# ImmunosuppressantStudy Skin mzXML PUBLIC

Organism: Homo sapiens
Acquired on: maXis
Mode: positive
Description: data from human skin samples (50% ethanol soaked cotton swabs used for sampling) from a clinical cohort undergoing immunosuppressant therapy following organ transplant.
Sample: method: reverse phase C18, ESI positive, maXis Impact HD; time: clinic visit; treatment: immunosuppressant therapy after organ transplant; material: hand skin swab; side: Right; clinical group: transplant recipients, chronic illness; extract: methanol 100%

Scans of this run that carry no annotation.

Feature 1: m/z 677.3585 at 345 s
85.0649: 61
105.0596: 32
121.1031: 60
123.1198: 60
133.1013: 39
171.0811: 34
184.0732: 98
187.1522: 36
189.0874: 51
189.1112: 36
193.1315: 33
207.1109: 41
207.1711: 33
210.1542: 49
227.1276: 64
227.1970: 51
229.1607: 38
233.1871: 33
245.1385: 39
246.1404: 36
251.1331: 41
253.1784: 33
260.1776: 36
291.1949: 35
317.1783: 46
334.1765: 38
345.4168: 35
411.2007: 36
415.2233: 54
451.2788: 40
469.3380: 44
492.3219: 48
493.2380: 34
515.3216: 100
674.3969: 33
675.3727: 35

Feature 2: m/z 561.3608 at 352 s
102.0643: 4
105.0718: 4
107.0880: 5
109.1088: 5
119.0881: 7
125.0946: 9
137.0980: 3
141.0528: 3
149.0241: 3
181.1128: 3
185.0832: 3
192.8381: 4
197.1958: 3
219.1404: 3
227.1306: 5
229.1440: 6
237.0929: 3
245.1413: 8
247.1659: 3
261.3105: 3
263.1569: 4
275.1247: 3
281.2108: 4
293.2113: 6
295.1909: 3
304.1052: 4
309.2386: 5
331.1396: 4
343.2468: 4
361.2206: 4
387.2227: 4
389.2704: 4
403.2083: 4
463.2715: 5
542.3447: 5
561.3594: 100

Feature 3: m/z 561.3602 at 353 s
95.0833: 2
109.0639: 3
110.1033: 2
110.1180: 2
125.0960: 2
141.0884: 2
145.1023: 2
145.8974: 2
151.1189: 2
199.1499: 2
201.1276: 2
206.1118: 2
213.1082: 2
227.1303: 3
228.1301: 2
259.1230: 2
261.2023: 2
264.1253: 2
269.1623: 2
273.1432: 2
289.1391: 2
291.1880: 3
329.1389: 2
333.1505: 2
335.1125: 2
337.1991: 3
345.2015: 2
367.2258: 3
372.2516: 2
373.2243: 2
405.2188: 2
527.3591: 2
542.4008: 2
559.2864: 2
559.3674: 2
561.3594: 100

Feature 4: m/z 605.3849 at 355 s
95.0490: 3
107.0839: 4
109.1005: 6
111.0499: 3
119.0873: 3
125.0956: 4
151.1132: 3
153.0747: 3
171.1009: 4
173.1207: 3
175.1079: 3
189.1147: 6
204.1467: 3
206.1290: 3
221.1579: 5
227.1299: 14
227.2036: 4
236.1308: 3
259.2096: 3
271.1688: 4
285.2278: 3
303.1714: 3
387.2341: 3
395.2063: 3
397.2219: 6
398.2277: 4
401.2268: 3
415.2349: 7
416.2272: 3
446.7592: 3
507.3018: 3
561.4271: 3
602.4053: 4
603.3398: 3
603.4055: 13
605.3860: 100

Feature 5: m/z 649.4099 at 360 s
93.0694: 6
107.0852: 8
133.0814: 6
137.1028: 7
142.9432: 7
153.1277: 6
159.1188: 7
163.1135: 10
171.1028: 10
190.0938: 11
191.1080: 6
205.1216: 11
209.1162: 7
211.1282: 10
217.1439: 6
222.1924: 6
223.1361: 7
227.1286: 12
228.1312: 7
259.1488: 6
276.2029: 6
339.1561: 17
357.2248: 7
379.2153: 6
397.2193: 6
423.2775: 7
440.0292: 6
443.2623: 17
463.2729: 7
465.2434: 6
585.0272: 6
592.8320: 6
647.3416: 7
647.3768: 13
647.4218: 9
649.4108: 100

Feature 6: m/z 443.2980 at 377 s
93.0694: 5
107.0737: 5
107.0902: 5
109.0507: 5
109.0662: 4
123.0423: 6
133.0617: 5
135.0806: 4
139.0732: 5
151.1492: 5
175.1094: 3
201.1407: 4
205.1224: 4
213.1503: 4
217.1340: 5
225.0188: 5
233.1901: 5
263.0908: 5
324.3224: 9
325.3250: 5
339.0871: 5
385.1758: 5
441.3150: 8
443.2967: 100

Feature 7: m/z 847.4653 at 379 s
110.1055: 3
115.0869: 3
125.0941: 8
133.0841: 4
139.0733: 3
139.1367: 4
189.1152: 3
194.0515: 3
212.1422: 4
227.1280: 8
243.1291: 4
245.1381: 6
247.1788: 3
253.1411: 3
255.2358: 5
281.8981: 3
283.1787: 3
283.2622: 3
284.2623: 3
294.8254: 3
307.2217: 3
313.2758: 4
445.2805: 3
465.3173: 6
471.1389: 3
497.3256: 5
519.3357: 3
577.3168: 3
591.2263: 8
601.4036: 3
659.3630: 6
660.3784: 4
685.4166: 6
686.4200: 3
806.4404: 3
847.4655: 100

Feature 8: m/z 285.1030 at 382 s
77.0377: 9
97.0631: 4
97.9895: 7
105.0344: 100
106.0353: 39
109.1001: 7
121.1019: 4
124.0849: 7
133.1058: 5
136.0486: 6
139.1132: 6
172.1141: 8

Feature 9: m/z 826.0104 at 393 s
87.0423: 16
89.0598: 24
117.0900: 9
125.0896: 11
133.0859: 32
144.0774: 10
146.0908: 15
162.1036: 10
168.1090: 12
177.1121: 16
193.1232: 11
205.7690: 12
214.1133: 10
221.1364: 15
227.1274: 9
239.2347: 12
281.1428: 10
283.1747: 10
283.2634: 100
284.2667: 33
290.1966: 10
292.1744: 10
313.2863: 9
327.1972: 11
331.1689: 12
375.2010: 10
411.7257: 9
421.2439: 9
463.2506: 11
471.2337: 16
499.2800: 12
631.4384: 9
670.4929: 10
823.4535: 12
824.4421: 10
824.4979: 14

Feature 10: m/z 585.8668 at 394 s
81.0667: 11
89.0599: 40
102.0678: 12
109.1001: 23
113.0610: 15
133.0847: 51
151.1100: 11
161.0960: 11
165.0965: 11
166.0891: 20
177.1127: 38
203.1805: 11
227.1246: 16
233.0734: 13
241.2286: 12
255.1983: 11
255.2331: 77
256.2369: 30
283.1747: 21
283.2629: 100
284.2667: 34
287.1447: 12
287.2088: 11
297.2408: 14
303.1789: 13
305.1273: 13
331.1689: 13
333.1760: 15
353.2136: 17
385.2322: 12
393.2065: 16
416.2394: 15
479.2477: 12
523.2680: 13
569.3172: 11
581.3144: 12

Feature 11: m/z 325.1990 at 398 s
95.0848: 5
109.0631: 6
115.1179: 6
160.0916: 7
184.2078: 11
186.2217: 100
187.2256: 13

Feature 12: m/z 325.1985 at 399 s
91.0534: 8
184.2051: 18
186.2221: 100
187.2259: 29
193.1617: 8
205.1122: 8

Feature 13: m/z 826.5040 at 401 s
97.1041: 2
133.0855: 5
133.1008: 3
139.0822: 3
154.0763: 3
166.0914: 5
175.0958: 3
177.1144: 2
184.0728: 6
190.1202: 3
227.1363: 3
229.1416: 6
239.0893: 3
239.1509: 3
247.1748: 3
283.2646: 17
284.2675: 7
309.1889: 2
311.2938: 5
313.2754: 4
329.2452: 3
331.1716: 3
365.1912: 12
366.1985: 3
369.1545: 4
373.7583: 3
385.2293: 3
407.2113: 3
425.2133: 100
426.2147: 32
427.2206: 5
472.2272: 3
602.9730: 3
629.3934: 3
804.6855: 3
823.1039: 3

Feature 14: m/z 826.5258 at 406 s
87.0428: 10
117.0904: 7
133.0865: 18
144.1108: 4
168.1089: 4
175.0975: 5
177.1107: 11
184.0746: 6
199.0937: 5
227.1276: 5
239.2384: 4
245.1477: 5
251.1687: 5
283.1745: 7
283.2636: 100
284.2660: 29
287.6881: 4
311.2917: 4
330.2380: 4
355.2809: 4
421.2066: 4
439.2188: 4
441.2829: 4
486.3072: 4
487.3102: 5
543.3411: 4
559.3278: 4
682.4362: 4
690.8062: 4
786.7286: 4
789.4308: 4
823.4586: 5
823.8658: 4
824.4603: 5
824.7376: 8
824.9938: 14

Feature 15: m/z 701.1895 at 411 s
87.0449: 3
89.0586: 12
102.0675: 2
107.0852: 2
124.0797: 2
131.0724: 3
133.0871: 15
134.0938: 2
135.1198: 2
144.0762: 3
161.1279: 2
177.1125: 13
179.1006: 2
188.1031: 6
189.1165: 2
210.1203: 2
221.1420: 5
227.1295: 3
239.2372: 3
283.1678: 4
283.2637: 100
284.2669: 17
285.2726: 5
311.2946: 7
327.2014: 4
327.2926: 3
377.2125: 8
421.2383: 3
437.2483: 3
479.2461: 2
485.3043: 2
499.3347: 3
507.2801: 2
603.4311: 3
626.3862: 2
657.3579: 3

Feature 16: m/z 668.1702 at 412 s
87.0429: 3
89.0596: 9
102.0674: 3
133.0857: 12
142.0883: 3
144.0813: 5
153.0919: 3
159.1034: 3
163.1466: 3
177.1124: 17
188.0984: 4
193.1230: 3
199.0969: 3
210.1136: 4
221.1395: 4
265.2538: 3
281.2515: 3
283.1727: 5
283.2630: 100
284.2668: 21
285.2679: 4
311.2950: 16
312.2958: 5
327.2056: 3
331.1765: 3
333.1899: 5
334.1871: 3
349.1791: 3
377.2106: 9
393.2073: 4
421.2417: 5
463.2485: 4
525.2901: 3
613.3334: 3
659.3751: 3
665.4236: 5

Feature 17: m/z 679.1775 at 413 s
89.0584: 13
109.1046: 6
133.0884: 25
135.1155: 7
151.0756: 7
167.1075: 7
177.1128: 24
184.0756: 6
190.1176: 8
221.1392: 10
223.1405: 9
227.1282: 13
244.2567: 6
263.1823: 6
283.1749: 11
283.2639: 100
283.3440: 8
284.2668: 38
289.1597: 7
311.2957: 25
312.2922: 6
377.2140: 10
391.3041: 7
392.2994: 6
418.3205: 7
457.3214: 8
471.2729: 6
493.2463: 6
494.3346: 7
519.3282: 8
525.2838: 7
638.4449: 7
659.3912: 8
677.3184: 6
677.4246: 8
677.4759: 26

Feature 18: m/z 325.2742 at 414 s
95.0835: 7
109.0236: 10
119.0829: 9
149.0995: 9
184.2055: 28
185.2073: 8
186.2207: 100
187.2241: 12
197.0455: 7
204.1268: 9
308.2977: 7

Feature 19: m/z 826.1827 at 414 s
87.0434: 3
89.0594: 8
131.0719: 3
133.0872: 25
161.1196: 3
166.0923: 5
175.0973: 3
177.1125: 7
210.1177: 3
221.1463: 3
227.1256: 2
239.2359: 3
265.1714: 3
283.1737: 3
283.2637: 100
284.2671: 22
285.2702: 3
311.2945: 8
312.2957: 3
327.1985: 2
333.1849: 3
341.2650: 3
367.2501: 3
375.2030: 2
377.2171: 5
413.2521: 2
421.2436: 5
435.3249: 2
441.2849: 3
483.3404: 2
485.3142: 2
529.3322: 3
823.4575: 3
823.5292: 5
824.4358: 4
824.5309: 3

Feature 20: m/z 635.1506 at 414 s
87.0438: 3
89.0598: 10
117.0930: 3
133.0861: 16
144.0785: 5
177.1115: 17
184.0735: 15
189.1206: 3
210.1195: 4
221.1387: 6
232.1299: 3
239.1519: 5
243.1294: 4
283.1715: 6
283.2628: 100
284.2659: 21
285.2725: 3
287.1468: 4
305.1571: 4
309.2800: 3
311.2601: 5
311.2945: 14
312.2960: 5
317.1715: 3
327.1982: 3
331.1744: 3
333.1927: 4
377.2143: 9
419.2215: 3
427.2605: 3
437.2451: 3
502.3072: 3
613.3441: 4
633.4503: 15

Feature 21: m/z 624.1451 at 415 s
89.0599: 3
133.0844: 3
177.1121: 2
283.2632: 15
284.2676: 3
289.9442: 2
311.2935: 7
311.9478: 3
331.9555: 3
351.9628: 3
393.9666: 5
415.9702: 3
455.9830: 3
475.9951: 4
477.9873: 7
540.0071: 14
558.0198: 7
622.0284: 100
622.3975: 2

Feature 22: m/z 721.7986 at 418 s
89.0595: 9
133.0857: 15
134.0892: 3
146.0932: 2
159.1042: 2
168.1062: 2
177.1131: 9
188.1040: 3
221.1390: 4
239.1454: 3
239.2360: 2
283.1758: 4
283.2634: 100
284.2673: 27
285.2688: 4
311.2946: 5
333.1887: 4
421.2368: 2
463.2464: 2
515.2980: 2
719.4352: 4

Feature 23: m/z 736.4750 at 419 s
87.0445: 4
89.0596: 10
102.0681: 4
113.0602: 4
117.0896: 3
124.0801: 3
133.0862: 25
137.1306: 3
144.0780: 2
146.0936: 7
166.0886: 2
177.1117: 12
188.1017: 4
199.0963: 4
210.1152: 2
221.1390: 6
243.1230: 2
265.1636: 3
283.1754: 6
283.2628: 32
284.2671: 10
285.2665: 2
309.1990: 3
311.2939: 100
312.2977: 20
313.3016: 3
353.2210: 2
377.2148: 7
421.2350: 4
485.3066: 3
507.2730: 3
516.2830: 3
525.2853: 4
710.7695: 3
733.4523: 3
734.4518: 3

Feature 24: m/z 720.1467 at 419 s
89.0587: 22
102.0665: 5
109.0993: 4
115.0756: 4
133.0862: 26
144.0797: 8
159.1022: 6
160.0448: 4
175.0992: 4
177.1117: 13
188.1052: 4
195.1184: 7
195.1374: 4
195.1791: 4
221.1358: 10
227.1278: 4
229.1430: 4
254.1420: 5
283.1752: 7
283.2625: 100
284.2663: 29
311.2950: 81
312.2964: 14
327.2158: 5
327.2974: 4
333.1896: 4
341.3038: 4
353.1871: 7
377.2146: 7
415.2564: 5
419.2282: 7
457.2701: 7
463.2380: 4
482.2702: 5
642.4008: 4
717.4586: 6

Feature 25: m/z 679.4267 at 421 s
89.0611: 8
102.0653: 4
105.0676: 3
117.0986: 3
133.0872: 13
144.0758: 4
175.1006: 3
177.1115: 9
185.1292: 3
199.0935: 3
211.0926: 3
221.1409: 3
227.1309: 4
243.1178: 3
283.1730: 7
283.2625: 100
284.2662: 19
285.2670: 5
311.2915: 10
312.2978: 3
327.2914: 3
331.1718: 5
377.2160: 7
378.2106: 3
381.2146: 3
421.2355: 4
437.2281: 4
455.3102: 3
499.3370: 3
615.4198: 5
657.3707: 3
677.4535: 5
677.8218: 3

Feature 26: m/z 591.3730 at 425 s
87.0467: 8
89.0593: 16
97.1024: 7
99.0747: 5
133.0862: 11
166.0881: 7
175.1052: 6
177.1151: 9
185.1320: 5
189.1160: 7
190.1219: 6
204.0872: 5
245.1400: 6
283.2633: 100
284.2657: 33
285.2618: 11
287.1524: 7
311.2951: 18
312.2993: 8
331.1771: 6
333.1911: 5
377.2131: 11
433.2842: 6
515.3886: 7
524.7828: 6
547.3471: 6
589.4239: 29

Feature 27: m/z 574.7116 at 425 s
87.0432: 5
89.0594: 9
109.0997: 5
111.1199: 4
133.0855: 20
137.0582: 4
177.1142: 12
188.1045: 5
195.1202: 5
203.1321: 5
221.1355: 8
279.1620: 6
283.2636: 100
284.2648: 28
285.2667: 4
287.1463: 6
293.1724: 4
311.2947: 34
312.2989: 6
333.1880: 5
365.2638: 4
377.2134: 8
441.2990: 5
441.7500: 5
463.2473: 5
471.2915: 4
485.3077: 5
525.2819: 5

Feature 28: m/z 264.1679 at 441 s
103.0567: 4
121.0282: 100
121.0719: 4
121.0885: 5
121.1082: 5
122.0320: 14
123.0335: 5
123.0511: 4
135.0539: 5
139.0387: 40
140.0260: 5
162.9033: 4

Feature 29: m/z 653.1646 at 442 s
89.0601: 11
107.0847: 3
133.0876: 11
134.0875: 4
135.1155: 4
149.0949: 4
177.1111: 16
183.0998: 5
184.0748: 15
207.1026: 3
239.1581: 4
243.1169: 3
283.1744: 5
283.2587: 4
311.2949: 100
312.2990: 14
333.1875: 7
349.1912: 3
377.2159: 5
393.2116: 5
413.2511: 4
421.2444: 6
422.2458: 4
435.2278: 3
443.2622: 3
463.2504: 3
471.2935: 3
507.2755: 5
551.3103: 4
633.3762: 4
651.4228: 6

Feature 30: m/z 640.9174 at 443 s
89.0595: 14
109.1016: 2
111.1188: 6
133.0871: 9
137.1319: 3
144.0769: 4
151.1585: 3
166.0895: 3
175.0960: 3
177.1123: 14
179.1100: 4
199.0914: 3
199.1235: 3
213.1110: 3
221.1380: 3
239.1499: 3
243.1208: 3
259.1146: 3
265.1656: 3
289.1655: 3
309.2748: 3
311.2946: 100
312.2980: 17
313.3000: 3
327.2025: 4
331.1713: 3
333.1903: 4
375.2033: 4
419.2221: 5
421.2421: 4
483.3278: 3
487.2904: 3
507.2764: 3
525.2950: 3
622.8634: 3

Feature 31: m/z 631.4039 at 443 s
89.0601: 8
95.0853: 5
109.1026: 3
133.0871: 18
166.0898: 3
177.1110: 13
188.1030: 3
254.1397: 3
265.1700: 3
289.1768: 3
309.2778: 3
311.2954: 100
311.3609: 3
312.2987: 27
313.3003: 5
331.1774: 3
347.1600: 3
377.2168: 3
393.2096: 3
419.2234: 3
421.2426: 5
457.2887: 3
465.2584: 5
481.2591: 3
485.3139: 3
513.3487: 3
569.3336: 4
613.3419: 3

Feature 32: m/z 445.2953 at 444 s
95.0832: 8
102.1007: 8
105.0679: 11
107.0845: 10
109.0632: 8
109.1085: 9
111.1172: 10
119.0874: 12
123.0888: 8
149.1353: 11
152.1450: 8
165.1657: 8
173.1268: 8
175.1503: 10
191.1391: 7
191.1772: 9
223.1498: 10
224.1117: 8
271.1593: 8
295.1026: 9
311.2947: 100
312.2996: 29
313.2960: 10
325.3129: 10
326.3145: 6
377.2221: 12
387.2856: 9
413.3117: 8
421.2297: 6
439.2529: 8
443.2946: 8
445.2946: 18

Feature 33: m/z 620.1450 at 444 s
87.0431: 5
89.0584: 6
95.0842: 6
109.1019: 5
133.0878: 19
177.1144: 15
204.9768: 6
267.9433: 6
287.1447: 5
287.9503: 8
289.9459: 5
311.2960: 100
312.2978: 29
319.1956: 5
329.9612: 4
331.9530: 5
333.1833: 5
349.9588: 5
377.2149: 7
393.9731: 11
413.9771: 8
415.9735: 7
416.9603: 5
421.2390: 6
455.9872: 9
475.9936: 8
477.9925: 15
478.9797: 5
515.3160: 4
539.9643: 7
540.0085: 49
541.0142: 8
542.0107: 5
558.0175: 15
569.3117: 8
602.0245: 6

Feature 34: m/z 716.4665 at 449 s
89.0596: 6
121.1036: 3
133.0854: 14
144.0763: 3
166.0914: 5
177.1125: 10
188.1121: 3
189.1073: 4
221.1369: 4
227.1313: 2
248.2380: 3
255.1346: 2
265.1689: 3
283.2629: 3
309.2867: 3
311.1756: 3
311.2280: 4
311.2944: 100
312.2979: 34
313.3020: 3
321.2421: 2
339.3289: 3
375.2015: 4
377.2155: 5
378.2133: 3
417.2202: 2
421.2416: 5
422.2332: 3
457.3028: 3
483.3346: 3
508.3621: 3
569.3079: 3
647.4653: 3
648.4642: 3
716.4771: 4

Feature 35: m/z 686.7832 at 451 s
89.0595: 2
95.0890: 2
109.1006: 2
117.0907: 3
125.1007: 3
133.0870: 12
134.0902: 4
145.0999: 2
155.1004: 2
177.1142: 9
199.0944: 3
221.1410: 6
222.1433: 2
227.1315: 4
228.1392: 2
243.1223: 2
267.2697: 2
311.2944: 100
312.2971: 18
317.1720: 3
333.1723: 4
334.1938: 2
377.2181: 6
393.2121: 2
421.2376: 4
422.2448: 3
452.2142: 2
507.2773: 2
613.3353: 2
657.3719: 3
661.0794: 3
661.1153: 2
683.4619: 2

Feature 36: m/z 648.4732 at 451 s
89.0564: 5
102.0664: 4
110.0700: 5
113.0631: 4
126.1006: 4
133.0844: 8
134.0916: 6
143.0824: 4
155.1018: 4
166.0934: 5
177.1130: 6
184.0728: 7
189.1148: 5
199.1388: 4
246.2028: 5
253.1442: 6
273.1500: 5
283.1526: 5
311.2935: 75
312.2960: 16
313.3064: 5
313.6671: 4
336.2255: 4
346.2014: 6
349.2725: 4
421.2419: 9
430.1762: 4
554.0202: 5
560.3379: 4
589.3479: 6
645.4374: 8
646.0583: 8
646.4006: 23
646.7288: 16
646.7745: 9
648.4719: 100

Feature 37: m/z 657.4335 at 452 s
89.0598: 10
95.0849: 3
123.1174: 2
124.0805: 3
133.0861: 14
134.0871: 3
140.0706: 3
157.1055: 3
163.1484: 2
177.1125: 10
183.1137: 2
199.0950: 2
209.1882: 3
221.1374: 5
283.1751: 3
311.2944: 100
312.2991: 28
313.3015: 2
333.2024: 3
339.3246: 4
359.2068: 2
377.2162: 4
409.3050: 3
428.3733: 3
527.3578: 3
655.3399: 3
655.4443: 4
657.4339: 3

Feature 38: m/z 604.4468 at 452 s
109.0736: 2
117.0878: 3
121.0644: 3
127.0731: 3
133.0845: 5
167.1422: 2
173.0985: 3
188.0905: 4
189.1130: 3
213.0859: 2
225.1114: 3
239.2348: 3
245.1354: 2
263.1592: 4
266.1099: 3
283.1716: 3
287.1449: 4
287.2045: 3
301.1485: 3
311.2966: 11
312.2967: 6
333.1946: 5
339.3035: 2
365.1700: 3
381.2269: 3
383.1893: 3
419.2271: 3
428.3642: 3
464.2482: 3
515.3057: 3
524.2953: 2
551.3051: 3
592.4152: 3
600.6642: 2
604.4459: 100

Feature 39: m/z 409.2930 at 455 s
93.0674: 41
109.1011: 49
112.0869: 46
135.1164: 72
137.0981: 45
143.0824: 45
147.1184: 35
149.1482: 37
163.1092: 41
176.9866: 37
199.1472: 40
205.0155: 38
283.2617: 51
284.2674: 100
285.2687: 26
295.0818: 45
311.2969: 26
407.2426: 46
409.2886: 98

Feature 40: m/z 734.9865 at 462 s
89.0604: 4
117.0893: 2
133.0864: 12
177.1105: 4
188.1002: 3
221.1408: 3
265.1714: 2
283.2633: 4
309.2791: 3
311.2953: 100
312.2982: 23
313.3007: 5
377.2156: 5
386.2396: 2
732.4564: 2
